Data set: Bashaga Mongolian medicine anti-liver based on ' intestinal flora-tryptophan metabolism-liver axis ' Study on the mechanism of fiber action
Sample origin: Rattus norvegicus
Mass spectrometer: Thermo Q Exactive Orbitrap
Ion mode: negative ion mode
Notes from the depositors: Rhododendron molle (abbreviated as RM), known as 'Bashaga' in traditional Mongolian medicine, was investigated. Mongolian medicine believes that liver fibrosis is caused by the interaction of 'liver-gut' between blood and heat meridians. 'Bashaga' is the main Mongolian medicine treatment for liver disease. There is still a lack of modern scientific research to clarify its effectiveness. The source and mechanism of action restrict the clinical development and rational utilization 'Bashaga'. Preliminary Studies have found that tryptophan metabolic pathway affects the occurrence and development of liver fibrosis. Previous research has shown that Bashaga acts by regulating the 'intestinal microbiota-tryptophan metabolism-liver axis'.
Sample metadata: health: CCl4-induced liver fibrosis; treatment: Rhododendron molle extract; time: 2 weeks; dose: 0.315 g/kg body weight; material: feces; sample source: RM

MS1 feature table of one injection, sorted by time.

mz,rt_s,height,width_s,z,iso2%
118.9256,543,1.8e5,72,-,-
401.1836,543,1.5e5,6,-,-
517.0565,543,1.1e5,13,-,-
347.2589,543,1.1e5,17,-,-
526.3740,543,1.0e5,32,-,-
177.8439,543,8.9e4,9,-,-
509.3839,543,7.7e4,17,-,-
331.2312,543,7.6e4,26,-,-
353.2154,543,5.5e4,17,-,-
577.2811,543,4.0e4,11,-,-
241.7930,543,4.0e4,63,-,-
147.9618,543,3.3e4,17,-,-
536.1315,545,4.7e5,9,-,-
494.1894,545,4.3e5,9,-,-
538.1284,545,4.1e5,9,-,-
476.2779,545,3.1e5,13,1,-
526.3279,545,1.8e5,35,-,-
153.8674,545,1.6e5,106,-,-
537.2899,545,1.6e5,15,-,-
298.2386,545,1.4e5,11,-,-
515.0594,545,1.0e5,11,-,-
562.2225,545,9.8e4,9,-,-
520.2123,545,7.9e4,9,-,-
495.3692,545,6.6e4,13,-,-
519.0534,545,5.6e4,9,-,-
469.2937,545,4.9e4,17,-,-
435.3112,545,3.3e4,31,-,-
129.0544,545,3.0e4,28,-,-
141.9226,545,3.0e4,11,-,-
521.2933,548,3.5e5,15,1,-
459.3478,548,2.7e5,13,1,-
504.2183,548,2.7e5,9,-,-
601.4100,548,1.2e5,15,-,-
405.2843,548,4.3e4,13,-,-
265.1479,548,4.0e4,17,-,-
171.9459,548,3.6e4,37,-,-
337.1995,550,3.3e5,11,-,-
443.2434,550,2.1e5,6,-,-
463.3432,550,1.7e5,11,-,-
459.3117,550,1.6e5,13,1,-
527.3042,550,1.4e5,35,1,-
554.3174,550,1.2e5,9,-,-
435.3482,550,1.2e5,13,-,-
489.3583,550,1.1e5,13,-,-
387.2901,550,9.2e4,13,-,-
533.3841,550,7.8e4,82,-,-
443.3031,550,3.0e4,19,-,-
580.2337,552,1.9e5,9,-,-
567.0955,552,9.3e4,24,-,-
116.9313,552,5.9e4,48,-,-
655.3449,552,5.0e4,22,-,-
609.4721,552,4.4e4,15,-,-
568.3615,554,5.1e5,11,1,-
525.3247,554,5.0e5,43,-,-
446.3265,554,4.6e5,6,-,-
453.3006,554,4.5e5,9,1,-
354.1871,554,4.2e5,9,1,-
479.3371,554,4.2e5,19,1,-
464.0936,554,3.4e5,13,-,-
467.1561,554,3.0e5,11,-,-
118.9255,554,2.3e5,39,-,-
548.2961,554,2.1e5,9,-,-
299.3971,554,1.9e5,15,-,-
444.1811,554,1.9e5,13,1,-
461.3271,554,1.8e5,11,1,-
457.2958,554,1.5e5,13,-,-
473.3271,554,1.5e5,13,-,-
488.3337,554,1.3e5,6,-,-
389.1549,554,1.3e5,15,-,-
179.8409,554,1.2e5,9,-,-
464.1794,554,1.1e5,13,-,-
503.1356,554,1.1e5,9,-,-
553.3164,554,9.3e4,13,-,-
416.1733,554,8.9e4,17,-,-
422.1284,554,8.7e4,19,-,-
435.2335,556,6.3e5,11,1,-
398.1760,556,6.2e5,9,-,-
455.3163,556,5.7e5,11,1,-
653.4435,556,5.6e5,9,-,-
440.1866,556,4.0e5,13,-,-
434.1524,556,4.0e5,11,1,29
447.1892,556,3.6e5,11,1,34
428.1865,556,3.2e5,13,-,-
467.1725,556,3.1e5,13,1,29
621.5069,556,3.0e5,9,-,-
499.1091,556,2.8e5,11,1,-
491.3376,556,2.7e5,11,1,-
466.3073,556,2.6e5,199,-,-
652.4347,556,2.5e5,9,-,-
507.3685,556,2.4e5,32,1,-
443.3161,556,2.2e5,9,-,-
442.1652,556,2.2e5,9,-,-
335.2358,556,1.8e5,9,-,-
580.3329,556,1.7e5,11,-,-
298.2390,556,1.7e5,6,-,-
535.4000,556,1.6e5,41,1,-
682.4407,556,1.5e5,6,-,-
689.4932,556,1.4e5,9,-,-
428.1171,556,1.4e5,9,-,-
442.2959,556,1.3e5,9,-,-
451.1424,556,1.2e5,17,-,-
155.8644,556,1.2e5,102,-,-
458.2953,556,1.1e5,9,-,-
519.2780,556,1.1e5,15,-,-
383.2202,556,1.1e5,9,-,-
421.3320,556,1.0e5,26,-,-
562.4214,556,9.6e4,9,-,-
515.1762,556,9.2e4,9,-,-
535.1585,556,6.2e4,22,-,-
533.2914,556,4.8e4,57,-,-
391.1532,556,3.5e4,9,-,-
533.2573,558,6.4e5,13,1,-
451.3272,558,4.5e5,9,1,-
433.2954,558,3.6e5,13,1,-
539.3348,558,3.1e5,9,-,-
461.3634,558,3.1e5,9,1,-
745.4344,558,2.0e5,9,-,-
571.2726,558,1.9e5,6,-,-
481.1697,558,1.9e5,15,1,-
118.8984,558,1.1e5,58,-,-
598.2988,558,1.0e5,13,-,-
545.1137,558,9.5e4,19,-,-
618.2342,558,5.8e4,9,-,-
461.1718,558,5.3e4,11,-,-
162.9127,558,3.3e4,26,-,-
447.3112,561,2.3e5,9,-,-
543.2779,561,2.3e5,9,-,-
150.8884,561,2.0e5,28,-,-
496.3276,561,2.0e5,13,-,-
152.8854,561,7.8e4,15,-,-
503.2097,561,7.5e4,6,-,-
471.2725,561,4.0e4,15,-,-
220.8723,561,3.8e4,15,-,-
491.2102,563,5.2e5,6,1,-
568.2173,563,5.0e5,9,1,59
604.1944,563,4.3e5,9,1,88
667.4210,563,3.8e5,9,1,-
336.2542,563,1.8e5,9,-,-
608.1878,563,1.4e5,9,-,-
522.3904,563,1.1e5,9,-,-
138.8888,563,7.9e4,26,-,-
493.2629,563,7.5e4,22,-,-
218.8760,563,7.4e4,15,-,-
258.9156,563,7.1e4,156,-,-
120.8954,563,5.8e4,32,-,-
413.2677,565,3.6e5,9,-,-
583.4573,565,3.0e5,9,1,-
459.2728,565,2.2e5,9,-,-
173.9251,565,1.7e5,50,-,-
409.2956,565,1.7e5,11,-,-
529.3202,565,1.0e5,17,-,-
463.2154,565,1.0e5,9,-,-
507.3143,565,9.7e4,30,-,-
588.3470,565,9.3e4,9,-,-
488.1551,565,9.0e4,9,-,-
345.2434,565,8.8e4,7,-,-
399.2665,565,8.7e4,9,-,-
226.9086,565,6.9e4,13,-,-
241.8985,565,6.8e4,19,-,-
481.2556,565,6.6e4,7,-,-
490.1518,565,5.8e4,9,-,-
439.2849,565,5.6e4,11,-,-
125.8719,565,4.9e4,22,-,-
338.8586,565,4.5e4,15,-,-
405.3002,565,4.5e4,15,-,-
472.8333,565,3.1e4,19,-,-
535.3084,567,1.3e5,19,1,-
312.2541,567,1.2e5,11,-,-
293.2484,567,1.1e5,17,-,-
551.3433,567,9.3e4,9,-,-
116.9228,567,4.8e4,13,-,-
275.9058,567,4.7e4,13,-,-
247.8920,567,4.4e4,15,-,-
363.9097,567,3.7e4,37,-,-
493.3531,567,3.0e4,9,-,-
145.9300,567,3.0e4,56,-,-
116.9196,569,6.3e5,15,-,-
245.8944,569,3.7e5,24,-,-
257.2119,569,3.5e5,9,1,-
473.3269,569,3.4e5,9,1,15
447.3477,569,1.9e5,9,-,-
313.1111,569,1.9e5,9,-,-
342.1137,569,1.9e5,9,1,-
591.3182,569,1.4e5,13,-,-
816.5727,569,1.3e5,6,-,-
485.3269,569,1.0e5,9,-,-
332.0850,569,9.3e4,15,-,-
541.3175,569,6.7e4,30,-,-
336.8586,569,6.5e4,13,-,-
371.2256,569,5.8e4,19,-,-
215.8678,569,4.6e4,15,-,-
127.8689,569,3.6e4,26,-,-
539.3034,569,3.0e4,17,-,-
434.3353,571,4.6e5,19,-,-
401.2694,571,3.6e5,11,1,-
501.3197,571,1.5e5,13,1,-
489.3220,571,1.1e5,9,-,-
506.3244,571,1.1e5,9,-,-
148.9176,571,6.1e4,56,-,-
627.4827,571,4.5e4,13,-,-
325.2745,574,5.9e5,13,1,-
457.3323,574,2.1e5,9,1,-
685.3472,574,1.3e5,9,-,-
468.1132,574,1.2e5,9,-,-
594.3771,574,6.1e4,9,-,-
471.3109,574,4.9e4,24,-,-
425.2001,574,4.5e4,9,-,-
416.1424,576,5.9e5,9,1,29
585.3516,576,3.9e5,13,1,7
443.1734,576,3.0e5,9,-,-
458.0848,576,2.6e5,9,-,-
636.3486,576,2.6e5,13,1,-
482.1458,576,2.5e5,9,1,-
445.1737,576,2.4e5,9,-,-
554.3094,576,2.3e5,6,-,-
460.0818,576,2.2e5,9,-,-
473.3632,576,2.0e5,26,-,-
640.2915,576,1.9e5,11,1,-
569.2569,576,1.7e5,6,-,-
511.3423,576,1.5e5,6,-,-
508.3401,576,1.3e5,9,-,-
442.1654,576,1.2e5,9,-,-
558.3332,576,1.1e5,9,-,-
479.1543,576,9.3e4,9,-,-
668.2863,576,9.2e4,15,1,-
437.3270,576,8.7e4,13,-,-
115.9150,576,4.2e4,24,-,-
508.3173,576,3.4e4,22,-,-
431.3163,578,2.7e5,19,1,-
388.3066,578,2.6e5,11,-,-
513.3193,578,1.9e5,9,-,-
559.3995,578,1.7e5,9,-,-
647.3614,578,1.5e5,22,1,-
491.3373,578,1.2e5,15,-,-
425.2693,578,1.0e5,11,-,-
469.2570,578,9.2e4,19,-,-
552.3723,578,8.2e4,9,-,-
545.2569,578,6.0e4,11,-,-
653.3381,578,5.3e4,15,-,-
479.3196,578,4.1e4,43,-,-
558.1976,578,3.1e4,24,-,-
499.2684,578,3.1e4,13,-,-
603.4947,580,3.0e5,22,1,-
467.3140,580,2.4e5,11,-,-
321.2432,580,2.0e5,9,-,-
342.1135,580,1.8e5,9,-,-
419.3165,580,1.7e5,6,-,-
494.3332,580,1.5e5,9,1,96
499.3091,580,8.4e4,22,-,-
429.3002,580,7.4e4,17,-,-
573.4157,580,5.4e4,9,-,-
523.3041,582,3.8e5,9,1,-
354.1500,582,3.7e5,9,-,-
356.2052,582,2.9e5,7,-,-
407.2020,582,1.6e5,9,-,-
557.3146,582,1.2e5,17,1,-
398.0890,582,1.0e5,9,-,-
711.4156,582,7.7e4,9,-,-
157.9301,582,7.0e4,26,-,-
605.4415,582,6.8e4,67,1,-
329.0278,582,4.9e4,54,-,-
505.2630,582,3.6e4,19,-,-
475.3425,584,5.0e5,9,1,-
586.5045,584,2.8e5,35,1,13
532.3020,584,1.2e5,9,-,-
350.2697,584,1.1e5,11,-,-
463.3429,584,1.1e5,13,-,-
356.2803,584,8.6e4,15,-,-
451.3542,584,8.5e4,9,-,-
582.2328,584,8.3e4,9,-,-
564.2388,584,8.1e4,9,-,-
326.9030,584,7.9e4,54,-,-
567.3317,584,5.9e4,9,-,-
194.9234,584,5.6e4,54,-,-
443.3165,584,5.3e4,11,-,-
549.2915,584,4.8e4,11,-,-
576.4750,584,4.7e4,26,-,-
540.4989,584,4.5e4,24,-,-
701.3737,584,4.3e4,17,-,-
190.0137,584,3.2e4,17,-,-
595.3844,587,6.1e5,9,1,-
418.2958,587,3.9e5,9,-,-
459.3115,587,2.7e5,11,1,-
538.3230,587,1.8e5,9,-,-
398.2909,587,1.6e5,9,-,-
477.3584,587,1.3e5,9,-,-
671.3641,587,1.2e5,9,-,-
134.8954,587,9.1e4,20,-,-
474.3667,587,8.0e4,35,-,-
326.2697,587,7.6e4,13,-,-
394.8903,587,7.6e4,58,-,-
398.2123,587,6.4e4,15,-,-
417.3006,587,6.0e4,13,-,-
714.4704,587,5.7e4,28,-,-
589.3022,587,5.6e4,11,-,-
351.1266,587,5.3e4,9,-,-
380.1295,587,5.2e4,9,-,-
427.2850,589,4.1e5,9,-,-
655.3375,589,3.0e5,9,-,-
283.2276,589,1.7e5,11,-,-
129.9351,589,1.1e5,52,-,-
466.3302,589,7.4e4,9,-,-
441.3330,589,6.4e4,7,-,-
235.9257,589,5.0e4,17,-,-
406.1086,589,3.3e4,17,-,-
369.2099,589,3.1e4,15,-,-
513.2884,589,3.0e4,13,-,-
413.3059,591,5.2e5,9,1,-
498.3434,591,3.1e5,26,1,-
439.2462,591,1.5e5,22,1,-
471.3248,591,1.5e5,11,1,-
638.3474,591,1.4e5,9,-,-
535.2731,591,9.1e4,11,-,-
493.2628,591,8.8e4,22,1,-
481.3532,591,8.4e4,30,-,-
163.8963,591,8.4e4,26,-,-
412.3511,591,8.1e4,32,-,-
215.0014,591,5.5e4,24,-,-
119.9062,591,5.2e4,24,-,-
503.3360,591,3.8e4,17,-,-
758.5405,591,3.5e4,17,-,-
192.9280,593,1.4e5,115,-,-
209.9183,593,9.1e4,78,-,-
435.3122,593,7.5e4,11,-,-
236.8165,593,3.8e4,15,-,-
350.1252,593,3.6e4,11,-,-
447.3478,595,3.3e5,9,1,-
313.2747,595,1.5e5,9,-,-
485.2939,595,8.4e4,22,-,-
673.5401,595,7.6e4,26,-,-
496.3278,595,7.4e4,9,-,-
509.3842,595,4.9e4,17,-,-
413.8811,595,4.3e4,48,-,-
523.3467,595,3.4e4,24,-,-
505.2259,597,5.8e5,6,1,-
427.2825,597,4.9e5,9,1,-
594.3771,597,4.3e5,13,-,-
473.2882,597,4.2e5,9,1,-
490.2784,597,3.8e5,6,-,-
611.3669,597,4.9e4,11,-,-
174.8629,597,3.6e4,61,-,-
312.2542,600,3.6e5,9,-,-
471.3476,600,1.3e5,22,1,-
365.2305,600,7.8e4,6,-,-
427.2961,600,7.7e4,15,-,-
191.1069,600,4.7e4,41,-,-
148.9379,600,3.3e4,24,-,-
471.3107,602,4.3e5,9,1,-
401.1422,602,4.1e5,9,1,-
453.1946,602,3.2e5,6,-,-
372.2575,602,1.0e5,6,-,-
564.3140,602,6.2e4,11,-,-
171.9459,602,5.1e4,73,-,-
547.3255,602,4.0e4,13,-,-
564.3380,604,2.1e5,11,1,-
411.8805,604,5.5e4,48,-,-
501.3425,604,4.5e4,13,-,-
229.9155,604,4.5e4,26,-,-
189.8501,604,3.7e4,33,-,-
345.8937,604,3.2e4,22,-,-
701.4307,606,2.7e5,9,-,-
577.3588,606,1.9e5,6,-,-
328.9035,606,6.8e4,28,-,-
441.2312,606,6.4e4,15,-,-
415.2853,606,4.8e4,19,-,-
401.1997,606,4.3e4,6,-,-
211.9137,606,3.9e4,37,-,-
674.5431,606,3.5e4,24,-,-
115.9535,606,3.2e4,28,-,-
406.1450,608,3.3e5,7,1,-
486.2682,608,2.0e5,9,-,-
621.4365,608,1.8e5,15,1,-
374.2700,608,1.4e5,9,1,-
475.3427,608,1.0e5,9,-,-
564.4370,608,5.7e4,9,-,-
447.3116,608,5.7e4,6,-,-
365.1402,608,4.4e4,30,-,-
421.9415,608,3.0e4,15,-,-
444.3115,610,4.0e5,11,1,-
462.1199,610,2.1e5,9,-,-
607.4579,610,1.9e5,13,1,-
396.1159,610,1.8e5,9,-,-
532.3272,610,1.8e5,6,-,-
461.3272,610,1.3e5,19,1,-
402.3219,610,1.2e5,6,-,-
393.1373,610,7.2e4,9,-,-
382.2958,610,6.9e4,13,-,-
260.9158,610,4.3e4,15,-,-
629.4391,610,3.3e4,15,-,-
100.9245,610,3.2e4,15,-,-
371.1527,613,5.9e5,9,-,-
340.2854,613,3.8e5,11,1,-
354.1500,613,2.4e5,9,-,-
391.3061,613,2.0e5,9,-,-
447.3478,613,1.8e5,9,-,-
411.1452,613,1.7e5,13,-,-
407.2024,613,1.5e5,9,-,-
459.3480,613,1.4e5,13,1,-
507.2730,613,1.4e5,9,-,-
115.9234,613,6.6e4,26,-,-
